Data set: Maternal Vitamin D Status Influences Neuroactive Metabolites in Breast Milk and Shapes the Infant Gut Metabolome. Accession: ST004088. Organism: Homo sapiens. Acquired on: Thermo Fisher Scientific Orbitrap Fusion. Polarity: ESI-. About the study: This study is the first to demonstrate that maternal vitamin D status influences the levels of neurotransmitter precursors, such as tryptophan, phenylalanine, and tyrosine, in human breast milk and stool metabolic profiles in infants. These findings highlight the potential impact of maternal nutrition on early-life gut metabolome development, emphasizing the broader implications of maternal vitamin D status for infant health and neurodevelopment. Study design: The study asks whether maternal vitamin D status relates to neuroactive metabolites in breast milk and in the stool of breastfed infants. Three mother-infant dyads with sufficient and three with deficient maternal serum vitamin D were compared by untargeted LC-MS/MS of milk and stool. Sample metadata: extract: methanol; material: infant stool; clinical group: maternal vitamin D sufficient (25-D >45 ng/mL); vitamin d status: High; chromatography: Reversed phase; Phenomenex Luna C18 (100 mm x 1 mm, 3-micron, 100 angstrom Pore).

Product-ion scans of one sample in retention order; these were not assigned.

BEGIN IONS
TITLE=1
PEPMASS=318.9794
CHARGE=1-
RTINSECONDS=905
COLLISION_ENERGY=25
118.9923 343
120.0820 28
124.0767 39
168.9893 904
194.0784 23
202.0449 33
202.0497 56
202.0788 999
202.1010 106
202.1074 52
202.1141 26
202.8876 37
257.1299 24
318.9797 636
END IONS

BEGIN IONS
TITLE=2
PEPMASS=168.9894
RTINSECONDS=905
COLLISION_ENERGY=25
59.0619 34
128.0877 27
134.8256 29
150.9403 40
158.9450 29
168.9893 999
END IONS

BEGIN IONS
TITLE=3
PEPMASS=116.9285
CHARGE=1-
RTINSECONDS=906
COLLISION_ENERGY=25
71.0498 49
73.0291 175
99.0085 10
99.9255 490
116.9282 999
END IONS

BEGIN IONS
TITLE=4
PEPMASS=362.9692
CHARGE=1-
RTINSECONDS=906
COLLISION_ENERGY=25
118.9923 81
168.9893 204
202.0788 999
202.1011 98
202.1076 42
202.1197 22
202.8889 33
318.9799 181
319.9829 22
END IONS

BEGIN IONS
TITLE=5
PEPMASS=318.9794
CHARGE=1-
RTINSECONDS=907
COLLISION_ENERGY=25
118.9924 194
124.0768 31
168.9893 500
169.9930 28
202.0788 999
202.1011 110
202.1075 57
202.8875 42
318.9797 367
END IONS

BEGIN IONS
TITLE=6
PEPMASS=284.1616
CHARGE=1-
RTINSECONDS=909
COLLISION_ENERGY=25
116.0715 46
202.0788 999
202.1012 96
202.1138 33
202.8874 33
240.1720 30
284.1619 60
END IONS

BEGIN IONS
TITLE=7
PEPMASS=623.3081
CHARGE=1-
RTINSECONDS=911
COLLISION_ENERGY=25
136.0766 30
202.0386 28
202.0431 22
202.0502 69
202.0788 999
202.1010 90
202.1078 42
202.1134 27
202.8874 26
305.1501 25
END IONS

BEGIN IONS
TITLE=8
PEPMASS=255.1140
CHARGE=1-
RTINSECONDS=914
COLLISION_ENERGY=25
197.0848 33
202.0788 999
202.1013 108
202.1143 41
202.8887 26
212.1081 100
240.0907 108
255.1142 181
END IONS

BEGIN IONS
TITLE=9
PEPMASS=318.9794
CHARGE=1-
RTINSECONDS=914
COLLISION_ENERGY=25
118.9923 235
124.0767 28
146.9387 29
168.9893 558
169.9928 32
202.0788 999
202.1011 107
202.1075 61
202.1137 22
202.8893 22
318.9798 354
END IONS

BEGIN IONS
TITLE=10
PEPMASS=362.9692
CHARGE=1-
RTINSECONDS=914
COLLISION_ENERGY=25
118.9924 92
168.9893 308
202.0788 999
202.1009 105
202.1077 63
202.1199 20
202.8876 24
318.9797 293
END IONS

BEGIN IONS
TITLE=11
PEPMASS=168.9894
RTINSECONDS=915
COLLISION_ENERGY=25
54.0149 31
62.9784 34
131.9974 32
168.9893 999
END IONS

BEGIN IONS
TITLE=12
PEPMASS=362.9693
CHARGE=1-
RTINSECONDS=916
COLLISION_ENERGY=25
118.9923 70
168.9893 225
202.0436 55
202.0788 999
202.1012 113
202.1074 44
202.8881 23
318.9800 225
END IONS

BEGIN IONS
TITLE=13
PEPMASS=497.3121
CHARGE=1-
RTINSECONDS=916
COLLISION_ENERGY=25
202.0788 999
202.1012 107
202.1077 48
202.8876 30
497.3125 43
END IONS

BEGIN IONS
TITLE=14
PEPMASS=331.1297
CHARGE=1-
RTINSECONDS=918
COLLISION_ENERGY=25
201.0715 26
202.0788 999
202.1010 113
202.1076 44
202.1138 44
202.8884 29
212.1080 79
240.0909 64
255.1141 367
256.1172 33
END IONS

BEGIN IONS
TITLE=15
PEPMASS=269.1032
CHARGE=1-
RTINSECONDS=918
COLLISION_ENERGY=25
181.1233 135
202.0437 67
202.0788 999
202.1012 95
202.1074 50
202.8885 25
225.1132 83
269.1035 38
END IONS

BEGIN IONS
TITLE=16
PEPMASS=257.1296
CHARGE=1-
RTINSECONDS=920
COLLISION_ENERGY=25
124.0766 21
202.0432 40
202.0788 999
202.1012 91
202.1078 57
202.8865 32
242.1067 41
257.1298 302
END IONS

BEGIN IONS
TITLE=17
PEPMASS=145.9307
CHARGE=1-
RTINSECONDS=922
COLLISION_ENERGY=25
54.0527 318
58.0738 376
65.9224 293
69.9753 315
83.0498 934
100.9333 999
101.0605 514
END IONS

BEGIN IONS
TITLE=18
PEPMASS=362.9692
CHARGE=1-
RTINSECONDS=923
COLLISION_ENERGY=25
118.9924 101
168.9894 351
201.0712 20
202.0321 26
202.0435 61
202.0788 999
202.1010 95
202.1075 45
202.1198 22
318.9796 298
END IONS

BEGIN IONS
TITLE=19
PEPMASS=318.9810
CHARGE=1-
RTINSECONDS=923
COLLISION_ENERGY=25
101.9407 40
102.9485 68
118.9923 269
124.0767 21
146.9385 99
168.9893 570
169.9926 36
187.0060 25
190.9286 67
202.0788 999
202.1010 101
202.1075 54
202.1201 20
202.8875 22
229.9884 22
231.1503 24
257.1299 23
318.9797 379
END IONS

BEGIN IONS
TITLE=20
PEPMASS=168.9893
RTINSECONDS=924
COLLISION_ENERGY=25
60.9256 38
81.1025 33
84.0885 30
120.1319 32
125.0973 39
168.9893 999
END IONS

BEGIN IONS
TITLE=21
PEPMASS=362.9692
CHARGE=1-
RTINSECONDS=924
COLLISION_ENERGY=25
118.9923 73
168.9893 221
202.0436 58
202.0788 999
202.1010 101
202.1075 46
202.8872 25
318.9800 168
END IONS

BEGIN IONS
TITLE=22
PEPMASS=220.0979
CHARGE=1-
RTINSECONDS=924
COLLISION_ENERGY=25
91.0550 34
147.0450 36
150.9424 20
164.0717 82
201.0708 24
202.0386 27
202.0430 26
202.0505 59
202.0788 999
202.1012 106
202.1075 46
202.8878 42
220.0981 64
END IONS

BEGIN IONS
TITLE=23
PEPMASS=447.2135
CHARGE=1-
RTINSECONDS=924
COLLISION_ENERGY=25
129.0556 60
202.0318 25
202.0501 81
202.0788 999
202.1012 102
202.1074 41
202.1134 26
202.8874 21
253.1446 22
317.1509 130
318.1537 24
END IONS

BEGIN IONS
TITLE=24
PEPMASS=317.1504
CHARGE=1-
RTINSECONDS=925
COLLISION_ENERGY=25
101.9407 36
102.9485 54
118.9923 377
120.0816 37
124.0767 52
146.9385 68
162.0798 25
168.9893 999
169.9925 32
190.9287 31
194.0781 26
202.0788 959
202.1011 109
202.1078 49
202.8861 27
229.9885 34
231.1500 46
257.1299 60
END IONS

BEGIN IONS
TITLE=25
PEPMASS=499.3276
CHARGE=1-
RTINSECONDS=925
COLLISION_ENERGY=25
202.0500 78
202.0788 999
202.1012 91
202.1074 44
202.1136 32
499.3288 45
END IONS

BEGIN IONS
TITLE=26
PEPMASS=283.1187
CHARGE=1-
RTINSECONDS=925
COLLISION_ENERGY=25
202.0498 109
202.0788 999
202.1010 92
202.1140 26
239.1290 151
283.1188 114
END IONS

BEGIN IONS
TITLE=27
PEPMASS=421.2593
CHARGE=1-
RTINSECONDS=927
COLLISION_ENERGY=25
202.0788 999
202.1008 89
202.1144 33
202.8868 26
421.2599 583
END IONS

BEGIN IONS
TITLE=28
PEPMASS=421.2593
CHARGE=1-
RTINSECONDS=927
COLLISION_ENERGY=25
202.0498 98
202.0788 999
202.1012 94
202.1141 33
202.8859 21
421.2595 303
END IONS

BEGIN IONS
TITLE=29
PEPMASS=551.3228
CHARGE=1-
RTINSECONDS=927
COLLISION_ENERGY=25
129.0555 324
202.0788 999
202.1012 92
202.1074 48
202.1137 24
202.8882 23
END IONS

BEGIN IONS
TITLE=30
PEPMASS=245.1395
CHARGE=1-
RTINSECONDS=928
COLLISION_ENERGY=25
137.0008 30
183.1393 25
185.1183 94
202.0444 45
202.0500 76
202.0788 999
202.1009 93
202.1074 41
202.8876 29
245.1394 58
END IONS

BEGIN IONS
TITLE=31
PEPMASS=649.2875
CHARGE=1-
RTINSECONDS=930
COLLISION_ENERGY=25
202.0505 59
202.0788 999
202.1011 99
202.1077 43
259.1454 52
346.1166 26
347.1249 62
END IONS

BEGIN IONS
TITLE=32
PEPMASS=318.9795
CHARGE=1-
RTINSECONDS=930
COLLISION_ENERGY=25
101.9409 25
102.9485 40
118.9924 286
146.9385 98
168.9893 689
169.9927 21
187.0060 21
190.9283 52
202.0788 999
202.1013 135
202.1136 38
229.9886 36
257.1294 35
318.9797 629
END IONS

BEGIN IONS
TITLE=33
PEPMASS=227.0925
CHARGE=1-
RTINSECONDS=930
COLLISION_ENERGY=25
139.1127 95
150.9381 26
183.1027 20
201.0710 21
202.0504 74
202.0788 999
202.1011 94
202.1136 26
202.8874 25
END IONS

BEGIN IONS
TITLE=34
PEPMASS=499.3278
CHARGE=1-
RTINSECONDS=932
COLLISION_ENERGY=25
202.0500 81
202.0788 999
202.1011 88
202.1142 30
END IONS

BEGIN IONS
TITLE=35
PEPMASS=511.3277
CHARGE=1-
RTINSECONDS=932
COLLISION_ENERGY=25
120.0122 23
202.0499 76
202.0788 999
202.1011 105
202.1143 32
202.8860 26
511.3301 23
END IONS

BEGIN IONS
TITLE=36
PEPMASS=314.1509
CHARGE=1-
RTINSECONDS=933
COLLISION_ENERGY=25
139.0875 34
150.9394 20
156.0692 23
202.0438 57
202.0788 999
202.1010 93
202.1077 51
314.1510 38
END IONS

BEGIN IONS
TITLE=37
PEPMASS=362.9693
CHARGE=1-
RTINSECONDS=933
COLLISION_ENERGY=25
118.9923 88
168.9893 295
202.0442 46
202.0499 56
202.0788 999
202.1012 103
202.1073 50
318.9799 310
END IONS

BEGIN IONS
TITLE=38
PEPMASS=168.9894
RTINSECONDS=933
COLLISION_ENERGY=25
64.0023 25
90.0432 25
123.0073 25
135.0790 25
168.9893 999
END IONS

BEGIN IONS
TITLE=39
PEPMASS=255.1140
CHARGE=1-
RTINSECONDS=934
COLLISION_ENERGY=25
202.0503 69
202.0788 999
202.1011 99
202.1074 37
202.1135 36
202.8875 33
255.1142 138
END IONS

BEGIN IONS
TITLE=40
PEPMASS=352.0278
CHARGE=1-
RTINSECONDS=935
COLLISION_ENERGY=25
202.0181 21
202.0382 33
202.0505 75
202.0788 999
202.1010 95
202.1078 44
218.0428 44
234.0386 21
262.0331 28
306.0237 34
END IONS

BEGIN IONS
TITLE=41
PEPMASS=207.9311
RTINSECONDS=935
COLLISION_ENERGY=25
101.9407 42
145.9306 39
202.0382 36
202.0788 999
202.1010 99
END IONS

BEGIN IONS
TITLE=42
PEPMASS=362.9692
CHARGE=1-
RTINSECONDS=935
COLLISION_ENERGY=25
118.9923 85
168.9893 274
202.0497 100
202.0788 999
202.1012 106
202.1073 28
202.1145 30
318.9799 171
319.9838 22
END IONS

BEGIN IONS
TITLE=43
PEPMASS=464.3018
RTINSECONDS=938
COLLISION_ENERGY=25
162.0230 469
163.0265 26
202.0497 89
202.0788 999
202.1012 126
202.1145 43
419.2435 24
464.3024 123
END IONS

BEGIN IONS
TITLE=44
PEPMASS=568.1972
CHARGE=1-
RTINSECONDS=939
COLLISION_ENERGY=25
202.0442 44
202.0500 61
202.0788 999
202.1012 105
202.1073 49
476.1882 34
477.1952 32
478.2036 61
492.1811 24
522.1950 38
523.2018 78
568.1990 195
END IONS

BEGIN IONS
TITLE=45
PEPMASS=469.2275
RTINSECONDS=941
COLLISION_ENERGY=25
202.0788 66
423.2751 999
424.2784 104
469.2264 21
END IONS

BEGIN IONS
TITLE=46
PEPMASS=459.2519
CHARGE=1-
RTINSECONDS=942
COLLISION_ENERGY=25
201.0711 23
202.0386 27
202.0430 35
202.0504 60
202.0788 999
202.1012 108
202.1078 49
202.8870 25
423.2762 24
459.2534 41
END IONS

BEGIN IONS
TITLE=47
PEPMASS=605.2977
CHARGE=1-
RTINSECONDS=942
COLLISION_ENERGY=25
136.0766 24
202.0502 77
202.0788 999
202.1012 103
202.1075 37
202.1136 33
202.8894 24
269.1664 26
392.2337 22
436.2246 27
561.3100 33
605.2997 153
END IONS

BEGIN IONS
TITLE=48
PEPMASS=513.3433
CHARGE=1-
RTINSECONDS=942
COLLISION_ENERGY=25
202.0381 29
202.0437 24
202.0788 999
202.1011 97
202.1074 44
202.1135 26
202.8869 29
513.3447 60
END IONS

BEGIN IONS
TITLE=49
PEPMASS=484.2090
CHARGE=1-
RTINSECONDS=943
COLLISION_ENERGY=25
202.0501 87
202.0788 999
202.1012 113
202.1077 32
202.1139 39
202.8875 37
259.1451 22
378.2190 52
484.2101 63
END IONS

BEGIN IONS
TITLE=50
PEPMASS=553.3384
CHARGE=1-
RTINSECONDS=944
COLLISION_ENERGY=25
129.0555 999
130.0588 35
202.0788 735
202.1011 69
202.1079 31
202.1134 23
423.2756 27
553.3400 35
END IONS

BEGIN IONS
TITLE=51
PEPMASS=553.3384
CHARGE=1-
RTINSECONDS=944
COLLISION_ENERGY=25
129.0555 777
130.0589 105
202.0388 20
202.0433 33
202.0788 999
202.1011 110
202.1074 42
202.1135 24
202.8893 20
423.2762 22
END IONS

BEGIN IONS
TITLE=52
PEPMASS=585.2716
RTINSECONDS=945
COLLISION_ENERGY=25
120.0815 20
202.0501 118
202.0788 999
202.1011 103
202.1078 23
202.1139 39
253.1353 52
285.1249 68
287.1395 29
541.2843 82
542.2864 27
585.2730 55
END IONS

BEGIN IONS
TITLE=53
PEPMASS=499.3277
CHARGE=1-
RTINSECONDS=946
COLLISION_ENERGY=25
202.0433 67
202.0788 999
202.1011 96
202.1079 55
499.3289 93
END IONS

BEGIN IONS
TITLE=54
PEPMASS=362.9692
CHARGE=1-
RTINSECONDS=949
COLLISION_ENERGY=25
118.9925 96
168.9894 333
202.0450 26
202.0497 71
202.0788 999
202.1013 95
202.1143 27
202.8890 33
318.9796 292
END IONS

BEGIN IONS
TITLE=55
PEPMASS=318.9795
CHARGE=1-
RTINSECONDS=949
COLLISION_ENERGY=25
101.9409 22
102.9486 42
118.9923 370
142.9433 24
146.9385 70
150.9388 21
168.9893 999
186.9334 31
190.9283 30
202.0788 943
202.1011 101
202.1075 58
202.8896 29
318.9798 763
END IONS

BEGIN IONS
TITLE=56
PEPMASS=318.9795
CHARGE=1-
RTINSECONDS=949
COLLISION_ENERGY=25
101.9407 43
102.9485 72
118.9923 285
142.9436 42
145.9312 25
146.9385 159
168.9893 686
169.9928 37
186.9337 71
187.0061 35
190.9283 61
202.0788 999
202.0959 126
202.1009 110
202.1075 61
202.8866 22
229.9882 35
318.9796 414
END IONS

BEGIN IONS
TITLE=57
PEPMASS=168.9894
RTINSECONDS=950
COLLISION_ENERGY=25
59.0044 27
121.9704 24
162.0243 29
168.9893 999
END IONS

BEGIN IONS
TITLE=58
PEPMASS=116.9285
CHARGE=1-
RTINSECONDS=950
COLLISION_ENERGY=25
71.0498 46
73.0291 179
99.0085 16
99.9255 510
116.9282 999
END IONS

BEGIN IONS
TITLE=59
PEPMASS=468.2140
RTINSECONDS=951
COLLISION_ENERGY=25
96.9599 40
124.0766 74
202.0788 999
202.1011 119
202.1077 51
202.1135 41
240.1271 27
255.1505 684
256.1548 86
257.1658 39
299.1400 117
300.1441 24
343.1299 182
344.1354 43
421.2598 114
422.2632 34
423.2752 46
END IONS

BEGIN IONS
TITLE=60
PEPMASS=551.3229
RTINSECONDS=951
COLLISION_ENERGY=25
129.0555 294
202.0257 26
202.0504 60
202.0788 999
202.1011 98
202.1075 39
202.1136 25
202.8876 26
END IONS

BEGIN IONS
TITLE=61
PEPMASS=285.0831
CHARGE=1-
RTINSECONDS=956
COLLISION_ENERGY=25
150.9365 22
202.0501 86
202.0788 999
202.1011 90
202.1138 30
202.8882 47
221.0677 26
239.0777 40
END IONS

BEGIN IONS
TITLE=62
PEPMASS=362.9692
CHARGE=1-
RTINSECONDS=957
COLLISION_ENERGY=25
118.9923 118
168.9893 357
202.0788 999
202.1013 125
202.1074 50
202.1138 33
202.8884 23
318.9798 291
319.9832 23
END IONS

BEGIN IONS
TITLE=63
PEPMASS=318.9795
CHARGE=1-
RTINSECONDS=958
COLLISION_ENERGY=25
118.9923 370
168.9893 999
202.0788 909
202.0960 116
202.1009 90
202.1075 50
202.1138 34
202.8857 21
318.9798 819
END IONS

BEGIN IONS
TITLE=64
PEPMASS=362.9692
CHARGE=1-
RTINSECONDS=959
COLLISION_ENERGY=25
118.9923 85
168.9893 283
201.0713 21
202.0788 999
202.1012 104
202.1075 43
202.8870 26
318.9801 169
END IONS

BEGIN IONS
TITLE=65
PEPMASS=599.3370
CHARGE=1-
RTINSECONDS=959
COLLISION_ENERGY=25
202.0443 55
202.0497 62
202.0788 999
202.1011 81
202.1074 47
519.3819 120
520.3840 24
553.3408 41
599.3387 186
END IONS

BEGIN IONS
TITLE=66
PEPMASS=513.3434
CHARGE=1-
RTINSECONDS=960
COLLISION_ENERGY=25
202.0448 31
202.0499 89
202.0788 999
202.1010 92
202.1147 26
513.3449 66
END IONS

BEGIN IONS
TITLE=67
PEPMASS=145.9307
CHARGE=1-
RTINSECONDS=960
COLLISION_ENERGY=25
83.0499 765
101.0605 999
102.0559 545
121.9183 538
END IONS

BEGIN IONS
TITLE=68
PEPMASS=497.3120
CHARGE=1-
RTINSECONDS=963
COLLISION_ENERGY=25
202.0443 38
202.0500 73
202.0788 999
202.1008 93
202.1074 36
202.8888 26
451.3080 25
497.3127 117
END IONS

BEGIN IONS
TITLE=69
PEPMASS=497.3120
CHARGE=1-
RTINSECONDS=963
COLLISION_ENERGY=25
202.0441 49
202.0501 79
202.0788 999
202.1011 108
202.1074 37
202.8897 25
497.3132 100
END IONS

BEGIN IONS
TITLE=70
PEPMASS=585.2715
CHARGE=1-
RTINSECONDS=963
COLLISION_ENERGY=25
202.0432 48
202.0788 999
202.1012 106
202.1077 52
253.1347 53
285.1250 103
541.2840 93
542.2861 23
585.2732 36
END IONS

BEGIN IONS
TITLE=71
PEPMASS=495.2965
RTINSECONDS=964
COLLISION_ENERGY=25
202.0788 999
202.1011 105
202.1078 49
495.2979 278
END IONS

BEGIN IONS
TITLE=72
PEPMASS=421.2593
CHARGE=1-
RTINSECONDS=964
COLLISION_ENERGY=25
202.0381 30
202.0499 77
202.0788 999
202.1013 88
202.1137 40
202.8876 31
421.2603 268
END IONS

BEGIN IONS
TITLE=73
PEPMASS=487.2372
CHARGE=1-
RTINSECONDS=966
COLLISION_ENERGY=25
96.9597 31
202.0439 59
202.0499 68
202.0788 999
202.1012 105
202.1074 42
202.8883 32
END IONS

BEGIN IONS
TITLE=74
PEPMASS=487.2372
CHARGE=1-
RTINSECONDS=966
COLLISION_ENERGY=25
96.9599 44
202.0445 38
202.0499 72
202.0788 999
202.1012 87
202.1074 45
202.1148 23
487.2372 410
END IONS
